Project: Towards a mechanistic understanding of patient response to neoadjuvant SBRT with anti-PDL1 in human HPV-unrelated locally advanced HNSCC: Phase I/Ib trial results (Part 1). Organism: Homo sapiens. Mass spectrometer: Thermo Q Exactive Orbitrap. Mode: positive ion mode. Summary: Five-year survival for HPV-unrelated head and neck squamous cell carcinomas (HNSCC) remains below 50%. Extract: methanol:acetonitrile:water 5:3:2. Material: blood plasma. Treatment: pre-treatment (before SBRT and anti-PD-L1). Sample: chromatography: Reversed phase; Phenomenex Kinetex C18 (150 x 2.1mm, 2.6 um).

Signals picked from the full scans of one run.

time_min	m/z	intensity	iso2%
0.59	156.077	2.5e6	-
0.59	162.007	2.1e6	-
0.59	104.524	2.0e6	-
0.59	79.520	1.8e6	-
0.59	111.541	1.7e6	-
0.59	83.518	1.7e6	-
0.59	250.938	1.5e6	-
0.59	103.032	1.5e6	-
0.59	385.901	1.4e6	-
0.59	171.005	1.4e6	-
0.59	323.931	1.3e6	-
0.59	70.515	1.2e6	-
0.59	93.016	1.2e6	-
0.59	91.025	1.2e6	-
0.59	480.849	1.1e6	-
0.59	91.524	1.1e6	-
0.59	129.979	1.1e6	-
0.59	81.015	1.1e6	-
0.59	548.837	9.8e5	-
0.59	616.824	9.2e5	-
0.59	204.957	9.1e5	-
0.59	147.990	8.9e5	-
0.59	109.042	8.5e5	-
0.59	171.992	8.2e5	-
0.59	334.914	7.5e5	-
0.59	82.020	7.4e5	-
0.59	412.862	7.3e5	-
0.59	684.811	6.7e5	-
0.59	84.011	5.7e5	-
0.59	402.902	5.7e5	-
0.59	362.885	5.6e5	-
0.59	104.532	5.3e5	-
0.59	344.875	5.2e5	-
0.59	72.010	5.2e5	-
0.59	101.528	4.9e5	-
0.59	300.915	4.8e5	-
0.59	266.927	4.7e5	-
0.59	307.953	4.7e5	-
0.59	97.534	4.6e5	-
0.59	113.036	4.4e5	-
0.59	80.017	4.1e5	-
0.59	241.104	4.1e5	-
0.59	106.029	4.0e5	-
0.59	470.889	4.0e5	-
0.59	168.010	3.9e5	-
0.59	180.044	3.4e5	-
0.59	74.976	3.4e5	-
0.59	88.525	3.3e5	-
0.59	464.872	3.3e5	-
0.59	124.544	3.2e5	-
0.59	106.024	3.1e5	-
0.59	288.921	1.5e7	2
0.59	220.934	1.2e7	-
0.59	356.909	5.0e6	-
0.59	304.895	4.9e6	8
0.59	424.896	4.5e6	-
0.59	193.973	3.6e6	-
0.59	418.879	2.8e6	-
0.59	492.883	2.7e6	-
0.59	486.866	2.3e6	-
0.59	440.870	2.1e6	-
0.59	560.871	2.1e6	-
0.59	170.957	1.9e6	-
0.59	372.883	1.7e6	-
0.59	554.854	1.6e6	-
0.59	508.857	1.5e6	-
0.59	622.840	1.3e6	-
0.59	690.828	1.1e6	-
0.59	272.944	1.1e6	16
0.59	576.844	9.6e5	-
0.59	236.908	7.8e5	-
0.59	320.869	7.2e5	-
0.59	758.815	7.0e5	-
0.59	502.840	6.7e5	-
0.59	434.853	6.0e5	-
0.59	826.802	5.9e5	-
0.59	570.827	5.6e5	-
0.59	261.961	5.5e5	-
0.59	408.918	5.4e5	-
0.59	774.788	5.2e5	-
0.59	894.789	5.0e5	-
0.59	575.104	5.0e5	26
0.59	638.815	4.7e5	-
0.59	340.931	4.4e5	-
0.59	453.889	4.0e5	-
0.59	456.844	4.0e5	-
0.59	292.914	3.7e5	-
0.59	224.927	3.6e5	-
0.59	67.511	3.6e5	-
0.59	559.130	3.5e5	-
0.59	161.128	3.4e5	-
0.59	538.876	3.4e5	-
0.59	501.086	3.3e5	-
0.60	628.858	1.6e6	-
0.60	696.845	1.1e6	-
0.60	712.819	8.7e5	-
0.60	764.832	8.4e5	-
0.60	644.832	8.3e5	-
0.60	832.819	7.4e5	-
0.60	780.806	6.3e5	-
0.60	916.780	4.8e5	-
0.60	848.793	4.8e5	-
0.60	900.807	4.7e5	-
0.61	191.076	7.7e5	-
0.61	710.849	4.3e5	-
0.61	778.836	3.8e5	-
0.61	812.829	3.4e5	-
0.62	226.951	6.7e7	1
0.62	90.977	4.7e7	-
0.62	158.964	2.3e7	1
0.62	362.925	1.0e7	2
0.62	430.913	1.0e7	3
0.62	446.887	8.1e6	7
0.62	378.899	7.8e6	6
0.62	498.900	6.0e6	3
0.62	294.938	4.8e6	-
0.62	566.887	4.6e6	4
0.62	582.861	4.1e6	9
0.62	634.875	3.3e6	4
0.62	650.849	3.2e6	9
0.62	718.836	2.9e6	9
0.62	702.862	2.6e6	-
0.62	786.823	2.1e6	10
0.62	770.849	1.8e6	5
0.62	854.810	1.6e6	11
0.62	838.836	1.4e6	-
0.62	802.797	1.1e6	18
0.62	922.798	1.0e6	-
0.62	132.003	9.8e5	-
0.62	870.784	9.6e5	16
0.62	906.824	8.1e5	-
0.62	189.159	7.0e5	-
0.62	938.772	7.0e5	-
0.62	752.829	6.4e5	-
0.62	270.977	6.3e5	-
0.62	200.040	5.7e5	-
0.62	178.058	5.5e5	-
0.62	684.842	5.4e5	-
0.62	169.094	5.4e5	-
0.62	760.817	5.4e5	-
0.62	676.855	5.0e5	-
0.62	546.822	4.9e5	-
0.62	974.811	4.6e5	-
0.62	828.804	4.5e5	-
0.62	744.842	4.4e5	-
0.62	820.816	4.2e5	-
0.62	794.809	4.1e5	-
0.62	105.043	4.1e5	-
0.62	726.823	3.8e5	-
0.62	888.804	3.4e5	-
0.62	642.861	3.3e5	-
0.62	862.797	3.2e5	-
0.62	327.051	3.1e5	-
0.62	242.925	3.9e7	7
0.62	258.899	9.2e6	14
0.62	106.951	8.7e6	-
0.62	122.925	8.4e6	-
0.62	174.938	7.3e6	8
0.62	514.874	5.0e6	7
0.62	310.912	4.8e6	8
0.62	394.873	3.0e6	13
0.62	462.861	3.0e6	16
0.62	530.848	2.1e6	13
0.62	190.912	1.7e6	-
0.62	598.835	1.7e6	15
0.62	326.886	1.7e6	-
0.62	734.810	1.5e6	-
0.62	666.822	1.4e6	-
0.62	124.923	1.3e6	-
0.62	274.873	1.2e6	-
0.62	175.119	1.0e6	-
0.62	108.949	7.6e5	-
0.62	478.835	6.6e5	-
0.62	614.809	5.3e5	-
0.62	692.830	4.6e5	-
0.62	410.847	4.6e5	-
0.62	818.771	4.4e5	-
0.62	750.784	4.3e5	-
0.62	682.797	4.2e5	-
0.62	177.061	3.9e5	-
0.62	170.092	3.1e5	-
0.63	327.014	1.1e6	-
0.63	269.993	9.5e5	-
0.63	420.884	5.9e5	-
0.63	342.988	5.5e5	-
0.63	285.967	5.4e5	-
0.63	149.993	5.2e5	-
0.63	255.977	5.0e5	-
0.63	428.996	4.7e5	-
0.63	150.977	4.6e5	-
0.63	395.002	4.5e5	-
0.63	530.976	4.1e5	-
0.63	488.872	3.8e5	-
0.63	376.983	3.5e5	-
0.63	285.988	3.2e5	-
0.63	624.844	3.1e5	-
0.63	104.107	2.7e7	-
0.63	219.026	1.2e7	8
0.63	134.019	2.4e6	-
0.63	216.922	2.2e6	-
0.63	135.003	2.1e6	-
0.63	104.993	2.0e6	-
0.63	241.008	2.0e6	-
0.63	165.013	1.8e6	-
0.63	200.068	1.8e6	-
0.63	232.896	1.3e6	-
0.63	233.000	9.7e5	-
0.63	150.014	9.7e5	-
0.63	287.013	7.3e5	-
0.63	120.003	6.9e5	-
0.63	120.966	6.5e5	-
0.63	339.027	5.9e5	-
0.63	352.897	5.3e5	-
0.63	234.893	5.2e5	-
0.63	361.009	5.0e5	-
0.63	180.003	4.3e5	-
0.63	368.871	4.0e5	-
0.63	248.870	3.8e5	-
0.63	240.967	3.3e5	-
0.63	300.004	3.1e5	-
0.63	180.987	3.1e5	-
0.64	162.112	6.5e7	-
0.64	90.056	1.6e7	-
0.64	225.034	1.1e7	-
0.64	184.094	8.0e6	-
0.64	191.040	7.7e6	-
0.64	136.048	6.6e6	-
0.64	271.039	2.3e6	-
0.64	164.029	1.8e6	-
0.64	207.014	1.8e6	-
0.64	152.022	1.1e6	-
0.64	214.006	8.4e5	-
0.64	125.021	6.6e5	-
0.64	328.998	6.6e5	-
0.64	177.024	5.7e5	-
0.64	116.992	4.4e5	-
0.64	399.090	3.1e5	-
0.64	203.052	1.1e8	1
0.64	114.066	5.9e7	-
0.64	140.068	1.4e7	-
0.64	130.050	1.4e7	-
0.64	147.076	1.3e7	-
0.64	74.061	1.2e7	-
0.64	129.066	8.4e6	-
0.64	169.058	7.7e6	2
0.64	383.115	7.4e6	3
0.64	148.060	5.8e6	-
0.64	76.076	5.5e6	-
0.64	120.066	4.1e6	-
0.64	244.079	3.4e6	-
0.64	80.949	2.8e6	-
0.64	156.042	2.1e6	-
0.64	261.011	2.0e6	28
0.64	94.066	1.7e6	-
0.64	96.922	1.4e6	-
0.64	151.048	1.4e6	-
0.64	192.024	1.4e6	-
0.64	102.055	1.2e6	-
0.64	76.040	1.1e6	-
0.64	82.946	1.1e6	-
0.64	106.050	1.1e6	-
0.64	169.986	1.0e6	-
0.64	152.032	8.2e5	-
0.64	318.969	8.1e5	-
0.64	200.044	7.5e5	-
0.64	112.896	6.7e5	-
0.64	115.063	6.6e5	-
0.64	170.042	6.5e5	-
0.64	290.075	6.1e5	-
0.64	441.074	5.7e5	-
0.64	248.998	5.6e5	-
0.64	320.966	4.8e5	-
0.64	159.076	4.5e5	-
0.64	176.103	4.5e5	-
0.64	98.919	4.4e5	-
0.64	198.085	4.3e5	-
0.64	271.964	3.9e5	-
0.64	101.071	3.8e5	-
0.64	138.906	3.2e5	-
0.64	196.865	3.2e5	-
0.64	276.985	3.1e5	-
0.64	198.862	3.1e5	-
0.65	130.109	8.5e7	-
0.65	104.071	5.8e6	-
0.65	247.187	1.7e6	-
0.65	74.097	1.5e6	-
0.65	131.106	1.5e6	-
0.65	122.027	1.2e6	-
0.65	257.147	9.9e5	-
0.65	155.042	6.2e5	-
0.65	185.032	5.7e5	-
0.65	179.048	4.4e5	-
0.65	499.032	4.3e5	-
0.65	376.928	3.1e5	-
0.65	116.071	9.3e7	-
0.65	70.066	4.8e6	-
0.65	83.022	3.5e6	-
0.65	102.067	2.1e6	-
0.65	146.117	1.6e6	-
0.65	138.055	1.6e6	-
0.65	121.072	1.4e6	-
0.65	229.118	1.2e6	-
0.65	138.052	1.1e6	-
0.65	148.004	9.9e5	-
0.65	175.108	6.5e5	-
0.65	110.060	4.5e5	-
0.65	173.092	4.4e5	-
0.65	394.072	4.4e5	-
0.65	235.078	4.2e5	-
0.65	117.068	3.7e5	-
0.65	144.065	3.6e5	-
0.66	118.086	2.2e8	2
0.66	132.102	1.3e8	-
0.66	204.123	1.0e8	-
0.66	72.082	6.9e7	-
0.66	86.097	4.9e7	-
0.66	182.081	3.3e7	-
0.66	150.058	1.3e7	5
0.66	169.035	1.3e7	-
0.66	217.082	1.1e7	-
0.66	165.054	8.4e6	-
0.66	160.133	7.8e6	-
0.66	239.063	6.9e6	-
0.66	136.076	6.7e6	-
0.66	229.154	5.5e6	-
0.66	218.138	4.0e6	-
0.66	133.032	3.9e6	-
0.66	137.046	3.6e6	23
0.66	102.128	2.6e6	-
0.66	247.042	2.5e6	-
0.66	123.044	2.4e6	-
0.66	212.999	2.2e6	-
0.66	148.097	2.1e6	-
0.66	159.028	2.1e6	-
0.66	186.112	1.8e6	-
0.66	241.031	1.2e6	-
0.66	176.066	1.2e6	-
0.66	163.053	1.2e6	-
0.66	261.045	1.2e6	-
0.66	119.016	1.2e6	-
0.66	172.977	1.1e6	-
0.66	270.958	1.0e6	-
0.66	248.976	1.0e6	-
0.66	267.058	9.7e5	-
0.66	145.049	9.6e5	-
0.66	84.045	9.6e5	-
0.66	126.022	9.5e5	-
0.66	144.102	9.4e5	-
0.66	119.049	9.3e5	-
0.66	173.078	8.5e5	-
0.66	153.066	7.9e5	-
0.66	119.084	7.5e5	-
0.66	85.029	7.0e5	-
0.66	255.037	6.7e5	-
0.66	173.042	6.1e5	-
0.66	84.081	5.9e5	-
0.66	188.128	5.8e5	-
0.66	209.092	5.6e5	-
0.66	158.117	4.8e5	-
0.66	189.123	4.7e5	-
0.66	215.016	4.5e5	-
0.66	272.955	4.2e5	-
0.66	234.981	4.0e5	-
0.66	134.027	3.9e5	-
0.66	219.097	3.7e5	-
0.66	113.035	3.6e5	-
0.66	414.045	3.6e5	-
0.66	231.097	3.5e5	-
0.66	178.086	3.4e5	-
0.66	219.047	3.4e5	-
0.66	80.050	3.4e5	-
0.66	294.003	3.4e5	-
0.66	200.128	3.3e5	-
0.66	137.987	3.3e5	-
0.66	441.108	3.3e5	-
0.66	429.074	3.2e5	-
0.66	233.982	3.1e5	-
0.66	166.086	9.0e6	-
0.66	172.133	1.7e6	-
0.66	189.087	1.2e6	-
0.66	232.154	5.9e5	-
0.66	162.058	3.5e5	-
0.67	205.097	1.2e6	-
0.67	151.039	7.1e5	-
0.67	265.023	5.1e5	-
0.68	134.045	1.3e6	-
0.68	188.070	1.1e6	-
0.68	167.013	8.6e5	-
0.68	88.040	7.6e5	-
0.68	178.008	5.6e5	-
0.68	83.061	1.5e7	-
0.68	323.011	2.2e6	-
0.68	180.904	9.2e5	-
0.68	198.097	8.1e5	-
0.68	88.076	6.3e5	-
0.68	100.076	3.9e5	-
0.68	310.976	3.7e5	-
0.68	180.086	3.1e5	-
0.69	142.948	5.3e6	-
0.69	164.930	2.3e6	-
